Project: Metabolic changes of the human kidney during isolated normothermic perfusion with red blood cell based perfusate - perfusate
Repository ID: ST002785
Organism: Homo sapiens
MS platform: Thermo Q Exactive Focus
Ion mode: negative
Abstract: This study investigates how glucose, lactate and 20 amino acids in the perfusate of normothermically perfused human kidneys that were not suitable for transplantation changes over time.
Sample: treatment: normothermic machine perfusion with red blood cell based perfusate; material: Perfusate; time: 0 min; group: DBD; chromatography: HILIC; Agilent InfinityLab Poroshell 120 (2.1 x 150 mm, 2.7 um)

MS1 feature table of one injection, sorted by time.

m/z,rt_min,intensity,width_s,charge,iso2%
671.798,12.15,5.1e4,3,-,-
175.004,12.16,1.2e5,13,-,-
111.000,12.16,6.1e4,33,-,-
537.952,12.16,3.7e4,2,-,-
445.793,12.16,3.4e4,8,-,-
115.007,12.16,2.4e5,2,-,-
139.994,12.16,6.4e4,14,-,-
160.968,12.16,5.7e4,7,-,-
430.298,12.16,4.0e4,11,-,-
384.055,12.17,1.9e5,17,-,-
194.409,12.17,1.0e5,18,-,-
342.316,12.17,8.8e4,3,-,-
327.839,12.17,6.3e4,12,-,-
240.020,12.17,5.6e4,8,-,-
147.066,12.17,4.7e4,4,-,-
143.035,12.17,3.4e4,2,-,-
642.749,12.17,3.2e4,4,-,-
414.980,12.17,1.3e5,10,-,-
445.079,12.17,8.0e4,16,-,-
172.958,12.17,7.4e4,8,-,-
481.987,12.17,7.1e4,14,-,-
129.092,12.17,6.8e4,24,-,-
816.711,12.17,4.1e4,8,-,-
85.999,12.17,3.7e4,14,-,-
248.973,12.17,3.7e4,8,-,-
254.370,12.17,3.6e4,6,-,-
465.041,12.17,3.5e4,4,-,-
311.352,12.18,5.4e4,5,-,-
640.751,12.18,8.7e4,12,-,-
258.918,12.18,8.7e4,12,-,-
219.175,12.18,4.1e4,3,-,-
248.889,12.18,3.5e4,3,-,-
349.098,12.19,6.9e4,10,-,-
276.972,12.19,6.7e4,11,-,-
466.786,12.19,5.9e4,9,-,-
111.947,12.19,5.0e4,20,-,-
171.006,12.19,4.5e4,3,-,-
455.080,12.19,3.8e4,10,-,-
86.975,12.19,3.3e4,8,-,-
287.082,12.20,2.1e5,32,-,-
213.916,12.20,2.0e5,18,-,-
501.000,12.20,7.6e4,9,-,-
212.995,12.20,4.2e4,4,-,-
828.781,12.20,4.1e4,2,-,-
79.957,12.20,3.5e4,2,-,-
325.184,12.20,3.5e4,6,-,-
406.876,12.20,3.3e4,4,-,-
604.794,12.21,5.7e4,13,-,-
274.931,12.22,2.1e5,17,-,-
250.868,12.22,1.4e5,13,-,-
346.855,12.22,1.1e5,11,-,-
386.034,12.22,5.6e4,13,-,-
274.938,12.22,4.3e4,15,-,-
95.986,12.22,4.2e4,15,-,-
640.002,12.22,3.8e4,6,-,-
229.001,12.22,3.6e4,4,-,-
96.977,12.22,3.4e4,9,-,-
199.957,12.22,5.2e4,6,-,-
115.007,12.23,2.5e5,17,-,-
309.899,12.23,6.4e4,10,-,-
186.077,12.23,5.7e4,3,-,-
410.845,12.23,5.3e4,13,-,-
146.024,12.23,3.2e4,5,-,-
464.788,12.23,2.4e5,12,-,-
467.047,12.23,9.0e4,13,-,-
168.050,12.23,7.7e4,8,-,-
348.844,12.23,7.5e4,13,-,-
228.004,12.23,4.8e4,5,-,-
258.944,12.23,3.9e4,8,-,-
386.051,12.23,3.3e4,8,-,-
311.168,12.23,3.3e4,4,-,-
352.943,12.23,3.2e4,10,-,-
428.830,12.24,1.7e5,13,-,-
194.946,12.24,1.2e5,15,-,-
174.899,12.24,1.1e5,13,-,-
103.003,12.24,9.1e4,21,-,-
675.960,12.24,8.0e4,12,-,-
116.959,12.24,6.8e4,13,-,-
501.995,12.24,6.6e4,10,-,-
185.941,12.24,4.1e4,1,-,-
117.056,12.24,3.1e4,10,-,-
139.081,12.24,3.1e4,3,-,-
408.866,12.24,1.3e5,10,-,-
621.929,12.24,6.4e4,13,-,-
134.865,12.24,4.1e4,17,-,-
253.217,12.24,4.1e4,5,-,-
583.818,12.24,3.8e4,2,-,-
678.706,12.24,3.6e4,6,-,-
119.001,12.24,3.1e4,3,-,-
290.889,12.25,2.1e5,17,-,-
159.992,12.25,1.0e5,12,-,-
76.979,12.25,6.9e4,1,-,-
287.397,12.25,6.4e4,3,-,-
350.746,12.25,4.1e4,7,-,-
172.958,12.26,6.3e4,4,-,-
160.968,12.26,4.8e4,6,-,-
427.835,12.26,3.9e4,10,-,-
212.995,12.26,3.7e4,4,-,-
351.097,12.26,3.4e4,5,-,-
399.837,12.26,3.3e4,3,-,-
196.895,12.27,1.0e5,14,-,-
187.107,12.27,8.4e4,9,-,-
139.975,12.27,1.3e5,14,-,-
76.979,12.27,6.7e4,3,-,-
385.057,12.27,4.1e4,14,-,-
537.953,12.27,3.3e4,7,-,-
192.957,12.28,2.3e5,18,-,-
312.868,12.28,1.1e5,11,-,-
597.974,12.28,4.8e4,11,-,-
234.378,12.28,3.1e4,5,-,-
160.949,12.28,1.2e5,14,-,-
168.050,12.28,6.9e4,2,-,-
258.944,12.28,3.5e4,2,-,-
114.980,12.29,2.6e5,16,-,-
175.007,12.29,1.1e5,18,-,-
140.011,12.29,9.8e4,2,-,-
296.873,12.29,5.5e4,14,-,-
139.000,12.29,4.4e4,8,-,-
154.062,12.29,3.6e4,2,-,-
212.957,12.29,1.2e5,12,-,-
446.073,12.29,7.1e4,10,-,-
310.934,12.29,4.2e4,6,-,-
144.973,12.29,4.0e4,8,-,-
555.153,12.29,3.5e4,7,-,-
151.051,12.29,3.2e4,2,-,-
123.021,12.30,1.1e5,18,-,-
315.254,12.30,4.4e4,11,-,-
207.014,12.30,4.3e4,4,-,-
662.732,12.30,4.2e4,4,-,-
125.900,12.30,3.8e4,4,-,-
125.024,12.30,3.4e4,2,-,-
762.781,12.30,3.2e4,5,-,-
111.020,12.30,5.2e4,10,-,-
253.216,12.30,3.5e4,3,-,-
119.061,12.30,3.4e4,7,-,-
154.965,12.30,3.2e4,3,-,-
140.971,12.31,6.1e4,3,-,-
290.934,12.31,3.2e4,6,-,-
134.894,12.32,4.8e4,17,-,-
125.900,12.32,3.7e4,3,-,-
157.044,12.32,5.2e4,9,-,-
290.107,12.32,3.6e4,8,-,-
157.035,12.32,3.2e4,2,-,-
228.004,12.33,4.9e4,4,-,-
334.850,12.33,4.8e4,6,-,-
221.104,12.33,3.6e4,2,-,-
153.991,12.33,3.5e4,6,-,-
257.239,12.33,3.2e4,3,-,-
330.882,12.33,1.2e5,6,-,-
76.979,12.33,8.5e4,6,-,-
624.776,12.33,6.7e4,6,-,-
582.000,12.33,5.1e4,9,-,-
160.968,12.33,4.4e4,3,-,-
74.033,12.33,4.2e4,21,-,-
697.940,12.33,4.1e4,2,-,-
546.790,12.33,3.2e4,5,-,-
290.861,12.33,3.2e4,5,-,-
470.879,12.33,3.1e4,4,-,-
586.821,12.34,2.1e5,6,-,-
252.905,12.34,9.6e4,6,-,-
168.050,12.34,8.7e4,4,-,-
174.012,12.34,6.2e4,20,-,-
264.961,12.34,4.5e4,16,-,-
220.887,12.34,4.2e4,4,-,-
221.066,12.34,3.5e4,2,-,-
280.899,12.34,1.0e5,6,-,-
209.030,12.34,7.3e4,4,-,-
180.952,12.34,5.3e4,3,-,-
668.740,12.34,4.9e4,4,-,-
270.061,12.34,3.9e4,1,-,-
179.056,12.34,3.8e4,3,-,-
248.973,12.34,3.5e4,7,-,-
293.926,12.34,3.3e4,3,-,-
371.082,12.34,3.2e4,2,-,-
392.892,12.35,2.0e5,7,-,-
205.035,12.35,1.6e5,4,-,-
296.894,12.35,1.4e5,6,-,-
216.853,12.35,1.3e5,1,-,-
608.803,12.35,1.3e5,5,-,-
149.009,12.35,1.1e5,3,-,-
123.021,12.35,8.8e4,6,-,-
344.319,12.35,8.4e4,12,2,-
272.063,12.35,7.1e4,12,-,-
343.820,12.35,7.0e4,6,-,-
450.813,12.35,5.3e4,2,-,-
122.025,12.35,3.5e4,14,-,-
161.108,12.35,3.4e4,7,-,-
234.894,12.35,2.0e5,6,-,-
332.871,12.35,1.7e5,6,-,-
177.040,12.35,1.5e5,6,-,-
157.050,12.35,1.3e5,6,-,-
163.024,12.35,1.2e5,4,-,-
336.970,12.35,1.1e5,6,-,-
240.973,12.35,1.1e5,9,-,-
530.816,12.35,8.9e4,4,-,-
414.874,12.35,8.4e4,5,-,-
247.990,12.35,7.7e4,2,-,-
190.035,12.35,7.2e4,3,-,-
646.758,12.35,6.5e4,3,-,-
189.077,12.35,6.4e4,6,-,-
140.987,12.35,6.1e4,3,-,-
198.981,12.35,5.4e4,4,-,-
205.071,12.35,5.2e4,2,-,-
528.827,12.35,4.7e4,6,-,-
521.979,12.35,4.4e4,5,-,-
98.967,12.36,7.2e4,15,-,-
186.077,12.36,6.8e4,12,-,-
236.918,12.36,6.3e4,6,-,-
434.839,12.36,6.1e4,5,-,-
138.019,12.36,4.7e4,7,-,-
139.080,12.36,3.4e4,5,-,-
79.957,12.36,3.2e4,4,-,-
162.041,12.36,8.4e4,3,-,-
485.026,12.36,6.5e4,8,-,-
135.045,12.36,4.3e4,6,-,-
570.848,12.37,2.7e5,9,-,-
161.045,12.37,2.5e5,5,-,-
229.119,12.37,8.5e4,4,-,-
659.986,12.37,5.8e4,8,-,-
158.046,12.37,5.3e4,7,-,-
274.960,12.37,5.1e4,6,-,-
116.035,12.37,4.8e4,9,-,-
173.071,12.37,3.7e4,2,-,-
486.020,12.37,3.4e4,3,-,-
97.026,12.37,3.1e4,3,-,-
204.913,12.38,9.0e4,5,-,-
132.030,12.38,5.9e4,4,-,-
214.939,12.38,4.3e4,3,-,-
144.111,12.38,3.6e4,7,-,-
134.973,12.38,8.2e4,4,-,-
143.034,12.38,4.0e4,5,-,-
220.944,12.39,2.6e5,7,-,-
274.887,12.39,2.1e5,7,-,-
466.013,12.39,1.3e5,7,-,-
239.997,12.39,1.0e5,8,-,-
652.766,12.39,1.0e5,6,-,-
140.980,12.39,8.9e4,5,-,-
466.058,12.39,7.8e4,11,-,-
454.822,12.39,6.0e4,8,-,-
526.079,12.39,5.7e4,6,-,-
460.919,12.39,3.4e4,1,-,-
260.998,12.39,3.3e4,7,-,-
240.992,12.39,1.1e5,11,-,-
630.785,12.39,8.7e4,5,-,-
219.175,12.39,6.4e4,5,-,-
380.876,12.39,5.2e4,4,-,-
422.861,12.39,4.8e4,3,-,-
288.082,12.39,3.7e4,3,-,-
302.947,12.40,1.2e5,9,-,-
141.052,12.40,8.8e4,4,-,-
400.880,12.40,6.5e4,6,-,-
354.891,12.40,5.9e4,7,-,-
548.060,12.40,5.2e4,5,-,-
603.982,12.40,5.0e4,6,-,-
318.895,12.40,3.2e4,3,-,-
378.897,12.40,1.5e5,7,-,-
373.906,12.40,1.4e5,10,-,-
318.876,12.40,1.1e5,7,-,-
356.889,12.40,9.8e4,8,-,-
180.952,12.40,8.0e4,7,-,-
474.895,12.40,7.2e4,8,-,-
314.889,12.40,6.7e4,4,-,-
228.004,12.40,5.3e4,5,-,-
279.989,12.40,4.7e4,4,-,-
392.042,12.40,3.9e4,5,-,-
113.024,12.40,3.3e4,7,-,-
374.906,12.41,1.4e5,15,-,-
424.853,12.41,9.9e4,8,-,-
596.845,12.41,8.8e4,12,-,-
286.916,12.41,7.0e4,8,-,-
496.877,12.41,4.6e4,5,-,-
280.984,12.41,7.3e4,3,-,-
76.979,12.41,6.5e4,3,-,-
681.967,12.41,5.3e4,7,-,-
404.003,12.41,4.5e4,3,-,-
162.939,12.41,4.1e4,3,-,-
377.921,12.42,5.8e4,5,-,-
315.254,12.42,3.6e4,2,-,-
149.072,12.43,1.0e5,15,-,-
536.824,12.43,8.6e4,6,-,-
205.159,12.43,5.7e4,7,-,-
254.371,12.43,4.4e4,9,-,-
592.829,12.43,2.6e5,10,-,-
540.924,12.43,1.2e5,7,-,-
196.863,12.43,7.6e4,5,-,-
378.916,12.43,6.2e4,7,-,-
124.040,12.43,5.6e4,5,-,-
472.066,12.43,4.1e4,3,-,-
105.019,12.44,1.5e5,42,-,-
435.844,12.44,6.3e4,4,-,-
232.915,12.44,5.8e4,6,-,-
418.973,12.44,5.4e4,5,-,-
188.059,12.44,5.3e4,6,-,-
452.064,12.44,4.8e4,3,-,-
318.895,12.44,4.5e4,3,-,-
368.919,12.44,4.4e4,3,-,-
264.933,12.44,4.2e4,7,-,-
466.954,12.44,3.3e4,2,-,-
258.964,12.44,1.6e5,34,-,-
162.978,12.44,7.5e4,11,-,-
336.890,12.44,5.4e4,9,-,-
205.974,12.44,5.1e4,3,-,-
82.003,12.45,1.7e5,4,-,-
426.961,12.45,1.5e5,10,-,-
298.905,12.45,4.9e4,4,-,-
115.007,12.45,2.5e5,9,-,-
274.916,12.45,2.1e5,48,-,-
562.906,12.45,1.3e5,8,-,-
322.994,12.45,9.1e4,9,-,-
618.826,12.45,5.3e4,5,-,-
143.071,12.45,4.7e4,3,-,-
442.992,12.46,1.4e5,9,-,-
396.888,12.46,1.0e5,10,-,-
157.005,12.46,8.1e4,8,-,-
264.953,12.46,5.0e4,6,-,-
725.930,12.46,4.3e4,5,-,-
163.087,12.46,1.1e5,33,-,-
439.106,12.46,9.9e4,19,-,-
322.000,12.46,9.1e4,10,-,-
317.976,12.46,4.9e4,3,-,-
480.904,12.47,1.9e5,11,-,-
82.003,12.47,1.5e5,2,-,-
485.003,12.47,1.0e5,11,-,-
384.950,12.47,7.7e4,15,-,-
428.870,12.47,6.4e4,4,-,-
377.921,12.47,5.6e4,3,-,-
142.065,12.47,5.1e4,2,-,-
157.087,12.47,1.0e5,26,-,-
418.892,12.47,4.7e4,6,-,-
242.944,12.48,2.3e5,35,-,-
118.927,12.48,1.0e5,2,-,-
76.970,12.48,7.8e4,4,-,-
478.840,12.48,5.8e4,4,-,-
141.052,12.48,1.6e5,8,-,-
101.010,12.48,8.7e4,14,-,-
542.832,12.48,7.2e4,4,-,-
438.848,12.49,2.5e5,21,-,-
440.898,12.49,8.6e4,9,-,-
508.964,12.49,8.1e4,4,-,-
644.908,12.49,6.5e4,10,-,-
254.897,12.49,5.6e4,3,-,-
245.015,12.49,4.8e4,21,-,-
127.996,12.49,4.5e4,7,-,-
510.106,12.49,2.7e5,18,-,-
614.811,12.49,2.0e5,17,-,-
427.857,12.49,1.3e5,13,-,-
420.882,12.49,9.6e4,10,-,-
134.973,12.49,6.6e4,3,-,-
500.874,12.49,6.0e4,6,-,-
118.969,12.49,5.5e4,4,-,-
414.086,12.49,4.6e4,3,-,-
308.030,12.49,4.2e4,2,-,-
282.957,12.50,1.4e5,15,-,-
512.853,12.50,1.3e5,24,-,-
423.928,12.50,1.1e5,9,-,-
502.885,12.50,7.1e4,6,-,-
287.977,12.50,5.7e4,22,-,-
87.045,12.50,4.3e4,2,-,-
312.879,12.50,3.7e4,4,-,-
116.972,12.51,1.3e5,18,-,-
119.069,12.51,5.4e4,32,-,-
124.040,12.51,5.1e4,2,-,-
131.071,12.51,4.8e4,5,-,-
140.981,12.51,1.7e5,5,-,-
178.927,12.51,1.2e5,26,-,-
278.816,12.51,5.3e4,11,-,-
658.973,12.51,5.2e4,3,-,-
330.989,12.52,1.1e5,16,-,-
169.011,12.52,8.6e4,3,-,-
396.971,12.52,7.2e4,16,-,-
143.071,12.52,6.5e4,3,-,-
443.951,12.52,2.4e5,15,-,-
181.071,12.52,1.4e5,4,-,-
658.774,12.52,8.0e4,17,-,-
718.793,12.52,7.5e4,14,-,-
738.997,12.52,6.3e4,4,-,-
393.918,12.52,5.2e4,3,-,-
636.793,12.53,2.4e5,18,-,-
147.066,12.53,1.1e5,20,-,-
196.864,12.53,1.0e5,13,-,-
222.930,12.53,7.9e4,7,-,-
468.859,12.53,6.9e4,5,-,-
97.026,12.53,5.1e4,17,-,-
614.089,12.53,1.3e5,3,-,-
624.834,12.53,1.0e5,7,-,-
132.868,12.53,7.1e4,22,-,-
224.096,12.53,6.2e4,28,-,-
286.916,12.53,6.1e4,3,-,-
129.092,12.53,5.3e4,3,-,-
522.830,12.54,9.0e4,13,-,-
418.870,12.54,8.8e4,15,-,-
415.964,12.54,8.2e4,2,-,-
364.960,12.54,7.2e4,17,-,-
337.236,12.54,5.2e4,6,-,-
508.963,12.54,5.1e4,6,-,-
288.082,12.54,4.5e4,2,-,-
396.911,12.54,4.5e4,5,-,-
293.926,12.54,4.5e4,3,-,-
315.253,12.54,4.0e4,7,-,-
269.248,12.54,3.8e4,1,-,-
